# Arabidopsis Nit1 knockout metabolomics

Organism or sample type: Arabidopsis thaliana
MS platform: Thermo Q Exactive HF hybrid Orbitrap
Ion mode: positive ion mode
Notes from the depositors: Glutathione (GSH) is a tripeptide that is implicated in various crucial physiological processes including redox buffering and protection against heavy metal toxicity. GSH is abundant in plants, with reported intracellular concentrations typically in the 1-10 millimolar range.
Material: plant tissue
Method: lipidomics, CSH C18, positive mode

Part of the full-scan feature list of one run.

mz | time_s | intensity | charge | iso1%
251.186 | 29 | 1.5e6 | - | -
193.050 | 29 | 1.4e6 | - | -
239.128 | 29 | 1.2e6 | - | -
212.165 | 29 | 1.2e6 | - | -
230.007 | 29 | 1.1e6 | - | -
179.107 | 29 | 1.0e6 | - | -
133.068 | 29 | 8.4e5 | - | -
230.175 | 29 | 8.0e5 | - | -
284.186 | 29 | 7.0e5 | - | -
256.155 | 29 | 6.0e5 | - | -
214.034 | 29 | 5.6e5 | - | -
237.109 | 29 | 5.0e6 | - | -
209.201 | 29 | 3.3e6 | 1 | 15
200.165 | 29 | 2.5e6 | 1 | 10
217.107 | 29 | 1.0e6 | - | -
184.133 | 29 | 6.5e5 | - | -
423.203 | 29 | 6.4e5 | - | -
447.177 | 29 | 6.2e5 | - | -
144.982 | 29 | 6.1e5 | - | -
245.223 | 29 | 5.0e5 | - | -
239.105 | 29 | 5.0e5 | - | -
216.196 | 30 | 3.6e6 | - | -
261.254 | 30 | 6.4e5 | - | -
309.227 | 30 | 1.5e6 | - | -
181.122 | 30 | 1.0e6 | 1 | 12
168.102 | 30 | 9.0e5 | - | -
183.078 | 30 | 8.2e5 | - | -
326.254 | 30 | 6.2e5 | - | -
289.249 | 30 | 2.9e6 | 1 | 15
163.133 | 30 | 2.2e6 | - | -
207.159 | 30 | 2.1e6 | - | -
251.125 | 30 | 1.3e6 | - | -
282.147 | 30 | 1.0e6 | - | -
266.173 | 30 | 7.2e5 | - | -
224.186 | 30 | 5.9e5 | - | -
214.180 | 31 | 6.8e5 | - | -
298.178 | 31 | 5.7e5 | - | -
246.170 | 31 | 5.4e5 | - | -
171.149 | 31 | 4.6e6 | 1 | 10
230.212 | 31 | 3.1e6 | 1 | 11
227.128 | 31 | 1.3e6 | 1 | 12
243.207 | 31 | 6.0e5 | - | -
237.149 | 31 | 5.0e5 | - | -
257.129 | 32 | 5.4e5 | - | -
225.196 | 32 | 1.8e6 | - | -
158.097 | 32 | 1.5e6 | - | -
307.188 | 32 | 1.3e6 | 1 | 17
156.084 | 32 | 1.2e6 | - | -
258.039 | 32 | 9.8e5 | - | -
242.065 | 32 | 7.9e5 | - | -
130.065 | 32 | 5.0e5 | - | -
256.170 | 33 | 2.1e6 | 1 | 18
665.406 | 33 | 1.4e6 | 1 | 44
291.080 | 33 | 5.8e5 | - | -
266.152 | 33 | 4.0e6 | 1 | 14
292.264 | 33 | 2.4e6 | - | -
223.054 | 33 | 7.7e5 | - | -
250.178 | 34 | 4.5e6 | 1 | 14
211.170 | 34 | 1.4e6 | 1 | 14
193.159 | 34 | 1.3e6 | - | -
175.148 | 34 | 7.2e5 | - | -
173.165 | 34 | 1.2e6 | - | -
187.127 | 34 | 9.8e5 | - | -
238.090 | 34 | 6.1e5 | - | -
340.249 | 34 | 5.1e5 | - | -
305.096 | 34 | 4.9e5 | - | -
256.080 | 35 | 5.1e6 | 1 | 10
272.054 | 35 | 3.6e6 | 1 | 14
467.189 | 35 | 3.3e6 | - | -
170.100 | 35 | 3.2e6 | 1 | 9
278.136 | 35 | 1.5e6 | - | -
335.219 | 35 | 1.2e6 | - | -
302.136 | 35 | 6.2e5 | - | -
337.199 | 35 | 5.2e6 | 1 | 17
237.069 | 35 | 2.8e6 | - | -
291.196 | 35 | 1.6e6 | - | -
181.122 | 36 | 1.2e6 | - | -
228.233 | 36 | 6.0e5 | - | -
192.139 | 37 | 6.9e5 | 1 | 11
229.069 | 37 | 5.8e5 | - | -
248.114 | 38 | 1.1e6 | - | -
160.076 | 38 | 9.5e5 | 1 | 9
340.249 | 38 | 2.3e6 | 1 | 20
368.280 | 38 | 1.3e6 | 1 | 24
329.005 | 38 | 6.3e5 | - | -
327.008 | 38 | 6.2e5 | - | -
158.154 | 38 | 5.3e5 | - | -
225.196 | 39 | 2.8e6 | 1 | 16
275.201 | 39 | 2.6e6 | 1 | 16
257.190 | 39 | 1.2e6 | 1 | 18
1049.327 | 39 | 4.0e6 | 1 | 19
1049.076 | 39 | 3.5e6 | 2 | 103
1049.827 | 39 | 2.1e6 | 1 | 8
1048.825 | 39 | 1.2e6 | - | -
1052.831 | 40 | 6.9e5 | 2 | 66
1052.580 | 40 | 5.2e5 | 2 | 127
271.170 | 41 | 1.8e6 | 1 | 20
271.144 | 41 | 1.2e6 | 1 | 19
502.317 | 41 | 7.6e5 | - | -
453.168 | 41 | 1.0e6 | 1 | 22
437.194 | 41 | 8.1e5 | 1 | 27
256.227 | 42 | 9.9e5 | 1 | 15
244.206 | 43 | 7.8e5 | - | -
428.385 | 44 | 1.8e6 | - | -
363.262 | 44 | 1.3e6 | - | -
420.275 | 44 | 8.3e5 | 1 | 26
343.227 | 44 | 8.1e5 | 1 | 26
448.306 | 44 | 5.0e5 | 1 | 29
509.273 | 45 | 2.6e6 | - | -
214.252 | 45 | 2.1e6 | 1 | 19
504.317 | 45 | 1.8e6 | - | -
149.060 | 45 | 6.2e5 | - | -
599.410 | 45 | 4.1e6 | - | -
378.291 | 45 | 1.7e6 | - | -
348.327 | 45 | 1.6e6 | 1 | 25
301.217 | 45 | 7.8e5 | - | -
372.275 | 45 | 6.6e5 | - | -
357.148 | 45 | 4.9e5 | - | -
191.180 | 45 | 4.2e6 | - | -
135.117 | 45 | 1.5e6 | - | -
213.149 | 45 | 1.3e6 | - | -
297.243 | 45 | 1.2e6 | - | -
337.235 | 45 | 1.1e6 | - | -
293.211 | 45 | 1.1e6 | - | -
181.122 | 45 | 9.1e5 | 1 | 13
338.269 | 45 | 5.4e5 | - | -
163.133 | 50 | 1.3e6 | - | -
131.129 | 51 | 1.5e6 | - | -
332.280 | 51 | 1.2e6 | 1 | 20
360.311 | 51 | 6.5e5 | 1 | 30
191.180 | 51 | 5.0e5 | 1 | 20
376.306 | 51 | 9.4e5 | 1 | 26
599.411 | 53 | 1.1e6 | 1 | 46
279.102 | 53 | 9.5e5 | 1 | 18
370.202 | 53 | 6.0e5 | 1 | 27
322.238 | 53 | 5.9e5 | 1 | 16
221.118 | 53 | 5.5e5 | 1 | 16
518.325 | 54 | 1.6e6 | 1 | 28
316.285 | 56 | 6.0e5 | 1 | 20
327.232 | 57 | 9.0e5 | 1 | 24
163.133 | 58 | 1.4e6 | - | -
316.227 | 58 | 4.8e5 | 1 | 28
304.300 | 58 | 4.9e5 | 1 | 24
293.211 | 59 | 7.6e5 | 1 | 16
294.207 | 59 | 7.0e5 | 1 | 15
268.264 | 60 | 2.6e6 | 1 | 20
308.256 | 60 | 3.5e6 | 1 | 18
163.133 | 61 | 1.4e6 | - | -
452.322 | 61 | 5.0e6 | 1 | 23
267.186 | 61 | 1.9e6 | - | -
422.375 | 62 | 8.6e5 | 1 | 34
267.173 | 63 | 1.0e6 | 1 | 13
367.246 | 63 | 5.9e5 | 1 | 20
520.341 | 63 | 3.4e6 | 1 | 27
537.304 | 63 | 5.1e5 | 1 | 29
383.259 | 65 | 1.0e6 | 1 | 30
478.294 | 65 | 6.6e5 | 1 | 30
364.270 | 65 | 1.2e6 | 1 | 16
347.243 | 65 | 6.0e5 | - | -
392.301 | 65 | 4.9e5 | 1 | 26
313.144 | 67 | 5.1e6 | 1 | 20
149.024 | 67 | 4.7e6 | - | -
358.202 | 67 | 3.5e6 | 1 | 19
599.410 | 67 | 2.1e6 | 1 | 42
318.301 | 67 | 1.8e6 | 1 | 17
335.126 | 67 | 1.1e6 | 1 | 23
279.232 | 67 | 6.6e5 | 1 | 21
520.340 | 68 | 4.9e6 | 1 | 32
792.490 | 68 | 3.5e6 | 1 | 45
163.133 | 68 | 1.4e6 | - | -
613.411 | 68 | 1.2e6 | 1 | 39
537.304 | 68 | 8.1e5 | 1 | 29
820.522 | 68 | 6.8e5 | 1 | 62
295.227 | 69 | 4.2e6 | 1 | 20
340.285 | 69 | 4.1e6 | 1 | 22
268.194 | 69 | 2.1e6 | - | -
317.209 | 69 | 1.7e6 | 1 | 19
184.100 | 69 | 9.3e5 | 1 | 14
312.254 | 69 | 1.2e6 | 1 | 20
466.293 | 69 | 8.8e5 | 1 | 30
237.185 | 69 | 6.3e5 | 1 | 17
347.220 | 70 | 5.6e5 | 1 | 20
478.293 | 70 | 6.2e5 | 1 | 25
397.293 | 71 | 9.3e5 | 1 | 24
444.309 | 72 | 1.2e6 | 1 | 22
486.356 | 72 | 7.0e5 | 1 | 28
357.300 | 72 | 5.1e5 | 1 | 25
421.233 | 72 | 4.8e5 | 1 | 21
409.274 | 72 | 2.6e6 | 1 | 31
163.133 | 72 | 1.3e6 | - | -
317.115 | 72 | 7.7e5 | 1 | 14
366.264 | 72 | 7.6e5 | 1 | 20
674.440 | 73 | 1.6e6 | 1 | 43
247.227 | 74 | 2.0e6 | 1 | 15
264.254 | 74 | 8.4e5 | 1 | 16
308.280 | 74 | 7.0e5 | 1 | 22
383.258 | 74 | 4.9e5 | 1 | 23
488.275 | 75 | 2.8e6 | 1 | 25
510.257 | 75 | 1.2e6 | 1 | 24
815.456 | 75 | 1.0e6 | 1 | 47
